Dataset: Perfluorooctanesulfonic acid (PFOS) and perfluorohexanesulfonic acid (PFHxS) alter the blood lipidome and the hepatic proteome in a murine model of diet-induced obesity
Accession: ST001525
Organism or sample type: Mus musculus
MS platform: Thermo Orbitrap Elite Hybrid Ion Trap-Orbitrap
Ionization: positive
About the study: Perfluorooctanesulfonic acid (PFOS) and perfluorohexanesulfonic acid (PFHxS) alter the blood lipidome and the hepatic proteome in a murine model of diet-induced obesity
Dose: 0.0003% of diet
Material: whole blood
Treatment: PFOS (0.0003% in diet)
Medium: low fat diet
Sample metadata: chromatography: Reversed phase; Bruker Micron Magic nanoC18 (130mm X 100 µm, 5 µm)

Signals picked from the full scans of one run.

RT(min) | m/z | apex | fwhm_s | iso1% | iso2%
22.53 | 692.406 | 1.0e6 | 18 | 34 | 8
22.53 | 697.361 | 6.4e5 | 18 | 34 | 8
22.53 | 675.380 | 4.2e5 | 18 | 34 | 6
22.53 | 360.176 | 2.3e5 | 18 | 34 | -
22.53 | 565.283 | 1.3e5 | 18 | 23 | 4
22.53 | 521.257 | 9.0e4 | 18 | 21 | -
22.53 | 543.301 | 8.7e4 | 18 | 22 | -
22.53 | 499.275 | 5.6e4 | 18 | 20 | -
22.53 | 357.698 | 4.8e4 | 18 | 32 | -
22.60 | 631.353 | 8.2e4 | 18 | - | -
22.67 | 652.411 | 5.0e5 | 18 | 31 | 6
22.67 | 657.366 | 2.1e5 | 18 | 31 | 6
22.67 | 635.385 | 1.8e5 | 18 | 28 | -
22.75 | 435.251 | 5.3e4 | 23 | 45 | -
23.05 | 736.432 | 5.1e5 | 18 | 36 | 8
23.05 | 382.189 | 3.9e5 | 18 | 35 | -
23.05 | 741.387 | 3.2e5 | 18 | 36 | 7
23.05 | 360.207 | 2.0e5 | 18 | 37 | -
23.05 | 719.406 | 2.0e5 | 18 | 33 | 7
23.05 | 371.198 | 1.9e5 | 18 | 36 | -
23.05 | 368.720 | 1.4e5 | 18 | 36 | -
23.05 | 609.309 | 1.3e5 | 22 | 24 | 4
23.05 | 565.283 | 1.2e5 | 18 | 22 | -
23.05 | 379.711 | 1.1e5 | 18 | 33 | -
23.05 | 587.327 | 9.0e4 | 18 | 22 | -
23.05 | 543.301 | 8.5e4 | 18 | 20 | -
23.05 | 521.257 | 6.3e4 | 18 | - | -
23.05 | 377.233 | 5.4e4 | 18 | 30 | -
23.05 | 379.180 | 5.3e4 | 18 | 29 | -
23.12 | 479.246 | 1.3e5 | 27 | 40 | -
23.12 | 457.265 | 1.1e5 | 22 | 46 | -
23.12 | 468.255 | 7.3e4 | 22 | 39 | -
23.12 | 465.778 | 7.0e4 | 22 | 39 | -
23.12 | 476.769 | 5.3e4 | 22 | 39 | -
23.20 | 696.437 | 2.3e5 | 18 | 32 | -
23.20 | 701.392 | 9.7e4 | 13 | 29 | -
23.20 | 679.411 | 7.9e4 | 13 | 31 | -
23.20 | 362.191 | 4.9e4 | 18 | 30 | -
23.50 | 404.202 | 3.6e5 | 18 | 39 | -
23.50 | 393.211 | 2.2e5 | 18 | 34 | -
23.50 | 382.220 | 2.2e5 | 18 | 37 | -
23.50 | 780.458 | 1.9e5 | 18 | 36 | 8
23.50 | 479.278 | 1.9e5 | 23 | 45 | -
23.50 | 390.733 | 1.8e5 | 18 | 40 | -
23.50 | 501.260 | 1.8e5 | 23 | 40 | -
23.50 | 401.724 | 1.4e5 | 18 | 37 | -
23.50 | 487.791 | 1.3e5 | 23 | 47 | -
23.50 | 490.269 | 1.1e5 | 23 | 43 | -
23.50 | 785.413 | 1.0e5 | 18 | 32 | 8
23.50 | 498.782 | 9.9e4 | 23 | 44 | -
23.50 | 399.246 | 7.4e4 | 18 | 33 | -
23.50 | 587.327 | 6.3e4 | 18 | - | -
23.50 | 763.431 | 6.2e4 | 18 | 32 | -
23.50 | 496.304 | 5.7e4 | 23 | 45 | -
23.50 | 631.352 | 5.5e4 | 18 | - | -
23.65 | 740.463 | 7.4e4 | 18 | 33 | -
23.88 | 501.291 | 3.2e5 | 23 | 50 | -
23.88 | 523.273 | 2.9e5 | 23 | 48 | -
23.88 | 426.215 | 2.8e5 | 18 | 39 | -
23.88 | 509.804 | 2.3e5 | 23 | 52 | -
23.88 | 404.233 | 1.9e5 | 18 | 38 | -
23.88 | 412.747 | 1.8e5 | 18 | 42 | -
23.88 | 520.795 | 1.7e5 | 23 | 50 | -
23.88 | 512.282 | 1.6e5 | 23 | 48 | -
23.88 | 415.224 | 1.5e5 | 18 | 40 | -
23.88 | 423.737 | 1.3e5 | 18 | 42 | -
23.88 | 518.318 | 1.2e5 | 23 | 47 | -
23.88 | 421.260 | 7.7e4 | 18 | 38 | -
23.88 | 824.484 | 5.6e4 | 18 | 36 | 9
24.18 | 523.304 | 5.0e5 | 23 | 53 | -
24.18 | 531.818 | 3.7e5 | 23 | 53 | -
24.18 | 545.286 | 3.4e5 | 23 | 51 | -
24.18 | 542.808 | 2.8e5 | 23 | 50 | -
24.18 | 534.295 | 2.3e5 | 23 | 50 | -
24.18 | 540.331 | 1.9e5 | 23 | 52 | -
24.18 | 542.278 | 5.8e4 | 23 | 43 | -
24.25 | 448.228 | 1.6e5 | 18 | 41 | -
24.25 | 434.759 | 1.5e5 | 18 | 42 | -
24.33 | 426.246 | 1.3e5 | 18 | 40 | -
24.33 | 445.750 | 1.1e5 | 14 | 36 | -
24.33 | 437.237 | 1.0e5 | 23 | 31 | -
24.33 | 443.273 | 7.2e4 | 14 | 38 | -
24.48 | 545.318 | 6.2e5 | 18 | 55 | -
24.48 | 553.831 | 4.7e5 | 18 | 54 | -
24.48 | 567.300 | 3.7e5 | 23 | 53 | -
24.48 | 564.822 | 3.1e5 | 18 | 54 | -
24.48 | 556.308 | 2.9e5 | 18 | 51 | -
24.48 | 562.344 | 2.5e5 | 18 | 54 | -
24.48 | 564.291 | 6.3e4 | 18 | 48 | -
24.63 | 456.773 | 1.1e5 | 18 | 41 | -
24.63 | 470.241 | 9.5e4 | 18 | 40 | -
24.63 | 448.260 | 8.3e4 | 18 | 40 | -
24.63 | 467.764 | 7.4e4 | 18 | 37 | -
24.63 | 465.286 | 5.4e4 | 18 | 40 | -
24.63 | 459.251 | 5.1e4 | 18 | 36 | -
24.78 | 567.331 | 7.5e5 | 23 | 56 | -
24.78 | 575.844 | 4.7e5 | 23 | 57 | -
24.78 | 589.313 | 4.0e5 | 23 | 54 | -
24.78 | 586.835 | 3.5e5 | 23 | 58 | -
24.78 | 578.322 | 3.5e5 | 23 | 58 | -
24.78 | 584.357 | 2.4e5 | 23 | 56 | -
24.78 | 586.304 | 6.3e4 | 23 | 46 | -
25.01 | 478.786 | 6.5e4 | 18 | 42 | -
25.01 | 608.317 | 5.3e4 | 23 | 47 | -
25.01 | 470.272 | 5.0e4 | 18 | 43 | -
25.08 | 589.344 | 7.6e5 | 23 | 59 | -
25.08 | 597.857 | 5.8e5 | 23 | 61 | -
25.08 | 608.848 | 4.3e5 | 23 | 59 | -
25.08 | 600.335 | 3.4e5 | 23 | 60 | -
25.08 | 611.327 | 3.3e5 | 23 | 58 | -
25.08 | 606.371 | 3.3e5 | 23 | 59 | -
25.31 | 611.357 | 7.8e5 | 23 | 61 | -
25.31 | 619.870 | 5.9e5 | 23 | 60 | -
25.31 | 630.861 | 3.9e5 | 23 | 62 | -
25.31 | 622.348 | 3.2e5 | 23 | 62 | -
25.31 | 628.383 | 3.2e5 | 23 | 62 | -
25.31 | 633.340 | 2.6e5 | 23 | 60 | -
25.61 | 633.370 | 7.8e5 | 22 | 63 | -
25.61 | 641.883 | 5.7e5 | 22 | 64 | -
25.61 | 652.874 | 3.1e5 | 22 | 63 | -
25.61 | 644.361 | 2.9e5 | 22 | 63 | -
25.61 | 650.396 | 2.7e5 | 22 | 65 | -
25.61 | 655.353 | 1.9e5 | 22 | 59 | -
25.84 | 655.383 | 6.3e5 | 23 | 63 | -
25.84 | 663.896 | 4.2e5 | 23 | 65 | -
25.84 | 666.374 | 2.0e5 | 23 | 66 | -
25.84 | 674.887 | 2.0e5 | 23 | 71 | -
25.84 | 672.409 | 1.9e5 | 23 | 66 | -
25.84 | 677.365 | 1.1e5 | 23 | 65 | -
25.84 | 437.258 | 6.8e4 | 18 | 66 | -
26.06 | 677.396 | 3.6e5 | 23 | 66 | -
26.06 | 685.909 | 2.6e5 | 23 | 67 | -
26.06 | 694.422 | 1.4e5 | 23 | 64 | -
26.06 | 696.900 | 1.4e5 | 23 | 68 | -
26.06 | 688.386 | 1.2e5 | 23 | 62 | -
26.06 | 451.933 | 9.2e4 | 23 | 75 | -
26.06 | 699.378 | 6.6e4 | 23 | 66 | -
26.06 | 457.609 | 5.4e4 | 23 | 62 | -
26.06 | 473.915 | 4.9e4 | 27 | 72 | -
26.29 | 699.409 | 2.2e5 | 18 | 67 | -
26.29 | 707.922 | 1.6e5 | 18 | 71 | -
26.29 | 466.608 | 1.1e5 | 18 | 75 | -
26.29 | 718.912 | 9.2e4 | 18 | 68 | -
26.29 | 716.435 | 9.2e4 | 18 | 63 | -
26.29 | 472.284 | 6.6e4 | 18 | 67 | -
26.29 | 710.399 | 6.4e4 | 18 | 64 | -
26.29 | 488.590 | 5.2e4 | 23 | 69 | -
26.29 | 473.936 | 4.7e4 | 18 | 67 | -
26.52 | 721.421 | 1.2e5 | 18 | 72 | -
26.52 | 481.284 | 1.1e5 | 18 | 66 | -
26.52 | 729.935 | 8.0e4 | 18 | 67 | -
26.52 | 486.959 | 6.1e4 | 23 | 85 | -
26.74 | 495.959 | 9.1e4 | 32 | 71 | -
26.74 | 743.434 | 6.4e4 | 18 | 76 | -
26.74 | 501.635 | 5.1e4 | 32 | 83 | -
26.89 | 510.635 | 5.3e4 | 34 | 74 | -
30.62 | 447.293 | 7.3e4 | 24 | 19 | 3
31.80 | 601.189 | 4.7e4 | 14 | 28 | 6
32.99 | 505.335 | 1.9e5 | 22 | 24 | 3
32.99 | 500.379 | 5.3e4 | 20 | 23 | -
33.37 | 467.102 | 7.8e4 | 355 | 23 | -
33.62 | 431.261 | 6.5e4 | 17 | 16 | -
33.62 | 503.319 | 4.7e4 | 21 | 23 | -
33.87 | 359.028 | 9.1e4 | 98 | 18 | 16
33.91 | 393.298 | 6.2e4 | 53 | 18 | -
34.13 | 353.230 | 4.9e4 | 14 | 11 | -
34.42 | 563.376 | 1.3e5 | 16 | 24 | -
34.48 | 412.094 | 1.1e5 | 129 | 4 | -
34.48 | 399.245 | 7.8e4 | 69 | - | -
34.48 | 487.109 | 7.6e4 | 117 | - | -
34.84 | 405.204 | 2.8e5 | 49 | 19 | 2
34.84 | 427.186 | 2.7e5 | 46 | 17 | 2
35.33 | 561.129 | 2.1e5 | 97 | 21 | -
35.33 | 554.176 | 7.6e4 | 123 | 31 | -
35.33 | 703.422 | 6.3e4 | 69 | 35 | -
35.33 | 747.448 | 5.8e4 | 64 | 35 | 9
35.33 | 742.493 | 5.1e4 | 78 | 37 | 9
35.33 | 659.396 | 4.8e4 | 88 | 32 | -
35.33 | 791.474 | 4.8e4 | 57 | 38 | 9
35.33 | 786.519 | 4.7e4 | 69 | 41 | 10
35.40 | 427.192 | 6.7e4 | 16 | - | -
35.52 | 409.163 | 9.3e4 | 14 | - | -
35.73 | 399.245 | 1.6e5 | 52 | - | -
36.03 | 376.259 | 5.5e6 | 21 | 24 | 3
36.03 | 398.241 | 2.3e6 | 21 | 24 | 2
36.03 | 393.286 | 8.7e4 | 18 | 14 | -
36.45 | 513.230 | 9.6e4 | 15 | 16 | -
36.63 | 387.193 | 3.4e6 | 11 | 22 | 2
36.63 | 409.175 | 2.2e6 | 11 | 21 | 2
36.70 | 559.131 | 8.1e5 | 80 | 49 | 29
36.70 | 352.340 | 1.1e5 | 36 | 13 | -
36.70 | 453.173 | 9.5e4 | 12 | - | -
36.77 | 355.070 | 3.6e6 | 177 | - | -
36.77 | 357.068 | 7.8e5 | 76 | - | -
36.77 | 437.193 | 2.2e5 | 13 | 20 | -
36.77 | 524.371 | 1.5e5 | 78 | 20 | 3
36.77 | 415.211 | 1.2e5 | 13 | 17 | -
36.77 | 760.584 | 9.5e4 | 199 | 44 | -
36.77 | 554.176 | 7.5e4 | 54 | 32 | -
36.85 | 413.073 | 9.1e4 | 47 | 15 | -
37.07 | 539.210 | 8.1e5 | 18 | 27 | 4
37.07 | 534.254 | 1.6e5 | 18 | 18 | -
37.07 | 517.228 | 9.6e4 | 18 | 17 | -
37.22 | 359.240 | 2.8e5 | 17 | - | -
37.22 | 599.266 | 5.5e4 | 14 | 22 | -
37.65 | 625.246 | 1.5e5 | 10 | 23 | -
38.33 | 352.340 | 1.2e5 | 106 | 15 | -
38.45 | 680.425 | 5.3e4 | 64 | 67 | -
38.45 | 702.438 | 4.9e4 | 64 | 68 | -
38.53 | 658.412 | 4.6e4 | 69 | 64 | -
38.71 | 485.112 | 6.1e5 | 232 | 40 | 20
38.99 | 487.092 | 8.6e4 | 19 | 24 | 15
39.21 | 577.133 | 7.6e4 | 13 | 26 | -
39.52 | 411.094 | 1.4e6 | 17 | 36 | 21
39.90 | 675.378 | 4.8e4 | 18 | 27 | -
40.48 | 561.110 | 5.0e4 | 60 | 34 | 19
41.10 | 486.113 | 2.0e5 | 20 | - | -
41.10 | 487.110 | 1.0e5 | 20 | - | -
41.30 | 559.131 | 7.0e5 | 18 | 43 | 21
41.38 | 760.584 | 1.4e5 | 23 | 42 | 10
41.38 | 758.568 | 5.2e4 | 22 | 42 | -
41.38 | 760.199 | 4.9e4 | 22 | 68 | 47
41.73 | 637.304 | 1.5e5 | 15 | 31 | 6
41.73 | 359.063 | 1.2e5 | 94 | - | -
41.80 | 355.070 | 1.5e7 | 94 | 36 | 23
41.80 | 373.099 | 7.9e5 | 94 | - | -
41.80 | 446.121 | 5.3e5 | 41 | - | -
41.80 | 447.117 | 2.8e5 | 41 | 15 | 6
41.80 | 593.156 | 9.8e4 | 33 | 49 | 26
41.80 | 374.097 | 9.7e4 | 89 | - | -
41.80 | 628.193 | 5.2e4 | 50 | 51 | 27
41.93 | 469.313 | 6.9e4 | 12 | - | -
42.01 | 633.149 | 2.1e5 | 49 | 43 | 25
42.01 | 815.213 | 1.6e5 | 61 | 79 | 53
42.55 | 559.131 | 5.8e5 | 50 | 37 | 17
42.55 | 519.138 | 1.8e5 | 75 | 31 | -
43.11 | 352.340 | 6.1e5 | 108 | 14 | -
43.11 | 760.583 | 5.4e4 | 73 | 44 | 11
43.18 | 543.099 | 8.7e4 | 50 | 37 | 19
43.18 | 709.146 | 6.1e4 | 16 | 56 | 34
43.18 | 469.081 | 6.1e4 | 21 | 24 | 14
43.31 | 633.149 | 7.0e5 | 91 | 49 | 26
43.31 | 628.193 | 5.2e4 | 91 | - | -
43.66 | 521.117 | 1.1e5 | 41 | 32 | 20
43.73 | 684.202 | 3.2e5 | 87 | 50 | 30
44.42 | 593.156 | 1.1e5 | 30 | 42 | 25
44.42 | 636.146 | 5.8e4 | 91 | 38 | 11
44.49 | 373.098 | 6.5e5 | 34 | - | -
44.49 | 374.097 | 7.9e4 | 34 | 8 | -
44.77 | 707.168 | 8.1e5 | 25 | 54 | 36
44.77 | 815.212 | 2.7e5 | 20 | 76 | -
44.77 | 702.212 | 1.9e5 | 16 | 54 | -
44.77 | 818.210 | 7.8e4 | 16 | - | -
44.77 | 799.181 | 5.5e4 | 16 | 73 | -
45.46 | 963.251 | 3.7e6 | 54 | 95 | 89
45.46 | 651.145 | 1.2e6 | 128 | 59 | 35
45.46 | 684.202 | 6.3e5 | 67 | 50 | 30
45.46 | 947.219 | 3.5e5 | 54 | 87 | 71
45.46 | 725.163 | 2.0e5 | 58 | 65 | -
45.53 | 929.224 | 1.3e6 | 20 | 84 | 73
45.53 | 1003.242 | 1.1e6 | 20 | 92 | 85
45.53 | 998.287 | 4.3e5 | 25 | 98 | 82
45.53 | 689.157 | 2.8e5 | 16 | 49 | 33
45.53 | 543.100 | 2.5e5 | 20 | 33 | 19
45.53 | 521.118 | 2.5e5 | 46 | 34 | 20
45.53 | 1077.260 | 1.1e5 | 16 | 94 | 83
45.53 | 906.257 | 1.1e5 | 25 | 79 | 69
45.53 | 1152.279 | 1.1e5 | 20 | 88 | 50
45.53 | 1151.279 | 9.5e4 | 20 | - | -
45.53 | 911.213 | 8.3e4 | 16 | 80 | -
45.53 | 1226.298 | 7.2e4 | 20 | 103 | 66
45.53 | 1225.297 | 5.8e4 | 20 | - | -
45.53 | 857.204 | 5.1e4 | 25 | - | -
45.60 | 1146.323 | 4.9e4 | 20 | 93 | 81
45.94 | 1003.242 | 1.3e6 | 25 | 92 | 83
45.94 | 1022.237 | 4.6e4 | 58 | - | -
46.01 | 689.157 | 2.7e5 | 21 | 47 | 31
46.23 | 432.086 | 1.2e6 | 42 | 3 | -
46.77 | 1151.279 | 1.5e5 | 66 | 102 | 101
46.77 | 906.257 | 1.5e5 | 54 | 79 | 62
46.77 | 1077.260 | 1.2e5 | 66 | 90 | 84
46.77 | 911.213 | 1.1e5 | 41 | 66 | 58
46.77 | 1147.324 | 8.9e4 | 58 | 88 | 62
46.77 | 1225.298 | 7.7e4 | 66 | 110 | 104
46.77 | 1146.323 | 7.6e4 | 54 | - | -
46.77 | 1072.305 | 5.5e4 | 66 | 93 | 84
46.98 | 612.163 | 8.7e4 | 29 | 46 | 29
47.05 | 655.140 | 4.8e4 | 128 | - | -
47.12 | 359.028 | 1.1e6 | 128 | 21 | 16
47.12 | 667.176 | 9.2e5 | 45 | 53 | 34
47.12 | 702.213 | 9.1e5 | 37 | 54 | 34
47.12 | 685.186 | 9.0e4 | 41 | 53 | 38
47.12 | 463.131 | 4.6e4 | 37 | 24 | 18
47.19 | 431.087 | 4.8e6 | 33 | 27 | 4
47.19 | 445.120 | 4.3e6 | 29 | 43 | 24
47.19 | 707.168 | 3.5e6 | 29 | 66 | 49
47.19 | 449.113 | 5.0e4 | 29 | 16 | -
47.25 | 608.394 | 5.4e4 | 110 | - | -
47.53 | 607.391 | 1.5e5 | 106 | - | -
47.60 | 663.453 | 1.3e6 | 98 | 42 | 7
47.60 | 685.434 | 9.0e4 | 94 | 46 | -
47.73 | 764.573 | 6.1e5 | 44 | 45 | 11
47.80 | 624.198 | 4.8e4 | 52 | 51 | -
47.94 | 615.139 | 2.7e6 | 44 | 56 | 34
48.01 | 631.112 | 6.5e4 | 49 | 44 | 42
48.06 | 889.232 | 8.0e6 | 105 | 89 | 80
48.06 | 929.224 | 3.7e6 | 24 | 85 | 76
48.06 | 924.269 | 1.4e6 | 28 | 80 | 66
48.06 | 873.201 | 8.4e5 | 48 | 80 | 63
48.06 | 596.155 | 5.4e5 | 48 | - | -
48.06 | 855.205 | 1.6e5 | 110 | 67 | 47
48.06 | 911.213 | 6.7e4 | 24 | 88 | 61
48.13 | 857.185 | 6.1e4 | 61 | 81 | 47
48.60 | 429.089 | 1.9e7 | 137 | 43 | 29
48.60 | 356.071 | 6.9e6 | 164 | - | -
48.60 | 357.068 | 4.2e6 | 132 | - | -
48.60 | 358.067 | 6.4e5 | 121 | - | -
48.60 | 433.082 | 2.6e5 | 120 | 14 | 4
48.60 | 359.063 | 1.6e5 | 136 | 5 | -
48.60 | 373.104 | 5.0e4 | 117 | - | -
48.81 | 373.098 | 5.4e5 | 132 | 4 | 5
48.81 | 367.992 | 1.9e5 | 164 | - | -
48.81 | 369.122 | 6.1e4 | 105 | - | -
48.81 | 374.097 | 5.9e4 | 137 | - | -
48.87 | 416.037 | 8.8e5 | 140 | 5 | 12
48.87 | 417.034 | 5.7e5 | 140 | 18 | 6
48.94 | 519.139 | 1.9e6 | 60 | 35 | -
48.94 | 743.193 | 1.5e6 | 40 | - | -
48.94 | 1111.287 | 8.0e5 | 128 | 106 | -
48.94 | 400.985 | 7.1e5 | 168 | - | -
48.94 | 595.138 | 6.7e5 | 36 | 42 | 26
48.94 | 617.118 | 5.1e5 | 40 | 38 | 23
48.94 | 1185.305 | 3.1e5 | 124 | 117 | 108
48.94 | 563.074 | 2.8e5 | 140 | - | -
48.94 | 373.081 | 1.8e5 | 128 | 18 | -
48.94 | 521.118 | 1.7e5 | 56 | 38 | -
48.94 | 475.003 | 1.6e5 | 140 | 30 | 29
48.94 | 1116.283 | 1.4e5 | 124 | 44 | 20
48.94 | 1259.324 | 1.4e5 | 120 | 113 | -
48.94 | 447.100 | 1.2e5 | 193 | 31 | 19
48.94 | 402.982 | 1.1e5 | 172 | - | -
48.94 | 579.107 | 9.2e4 | 80 | 45 | 35
48.94 | 565.071 | 7.6e4 | 140 | - | -
48.94 | 1334.344 | 6.2e4 | 116 | 107 | 74
48.94 | 650.178 | 5.3e4 | 28 | 44 | 22
48.94 | 399.005 | 5.0e4 | 120 | - | -
48.94 | 727.142 | 4.9e4 | 88 | 68 | 41
49.00 | 1114.286 | 5.3e5 | 120 | - | -
49.00 | 1189.303 | 1.3e5 | 128 | - | -
49.00 | 536.165 | 1.1e5 | 100 | 36 | 27
49.00 | 549.022 | 6.2e4 | 136 | - | -
49.20 | 612.166 | 1.4e5 | 28 | 39 | 32
49.55 | 352.340 | 8.0e5 | 72 | 15 | 2
49.62 | 557.151 | 4.6e4 | 61 | - | -
49.75 | 355.070 | 1.9e7 | 164 | - | -
49.75 | 478.190 | 7.5e4 | 72 | 30 | 12
49.81 | 445.120 | 1.2e7 | 43 | 43 | 26
49.81 | 359.028 | 1.6e6 | 72 | 19 | 14
49.81 | 490.056 | 4.7e5 | 124 | - | -
49.81 | 531.407 | 4.0e5 | 99 | 28 | 5
49.81 | 449.113 | 1.3e5 | 39 | 16 | -
49.81 | 382.044 | 5.8e4 | 63 | - | -
49.81 | 433.089 | 5.2e4 | 40 | - | -
49.88 | 467.102 | 4.3e6 | 68 | 38 | 19
49.88 | 420.992 | 6.2e4 | 128 | - | -
49.95 | 402.964 | 8.5e4 | 176 | 29 | 22
50.01 | 541.120 | 6.2e4 | 47 | 47 | 32
50.01 | 401.341 | 5.2e4 | 40 | 28 | -
50.08 | 489.056 | 1.6e6 | 124 | - | -
50.08 | 418.995 | 3.4e5 | 124 | 22 | -
50.08 | 401.984 | 1.5e5 | 168 | - | -
50.08 | 565.567 | 1.4e5 | 112 | 39 | 11
50.15 | 577.127 | 8.6e6 | 63 | 56 | 39
50.15 | 593.158 | 8.2e6 | 55 | 59 | 40
50.15 | 615.139 | 4.6e6 | 60 | 54 | 33
50.15 | 415.037 | 2.9e6 | 148 | - | -
50.15 | 963.250 | 1.1e6 | 120 | 94 | 78
50.15 | 1113.286 | 7.9e5 | 120 | - | -
50.15 | 1037.268 | 5.9e5 | 116 | 96 | 85
50.15 | 1003.242 | 4.7e5 | 68 | 92 | 72
50.15 | 815.212 | 4.7e5 | 80 | 72 | 55
50.15 | 491.053 | 2.8e5 | 128 | 25 | -
50.15 | 1115.284 | 2.7e5 | 128 | - | -
50.15 | 1188.304 | 2.3e5 | 120 | - | -
50.15 | 1151.279 | 2.1e5 | 64 | 108 | 96
50.15 | 505.088 | 2.1e5 | 116 | 38 | 27
50.15 | 1077.260 | 1.3e5 | 60 | 90 | 73
50.15 | 564.074 | 9.6e4 | 205 | - | -
50.15 | 947.218 | 9.1e4 | 112 | 89 | 66
50.15 | 799.181 | 8.8e4 | 76 | 77 | 49
50.15 | 431.069 | 8.3e4 | 39 | - | -
50.15 | 1225.298 | 7.6e4 | 64 | 97 | -
50.15 | 1190.302 | 7.2e4 | 120 | 53 | 24
50.15 | 652.194 | 5.2e4 | 60 | 54 | 37
50.15 | 931.202 | 4.6e4 | 28 | 68 | 57
50.20 | 521.135 | 3.3e5 | 67 | 28 | -
50.20 | 357.072 | 1.5e5 | 24 | - | -
50.20 | 637.092 | 1.2e5 | 144 | 51 | 30
50.20 | 553.390 | 1.1e5 | 68 | 33 | -
50.27 | 503.108 | 1.2e7 | 148 | 50 | 34
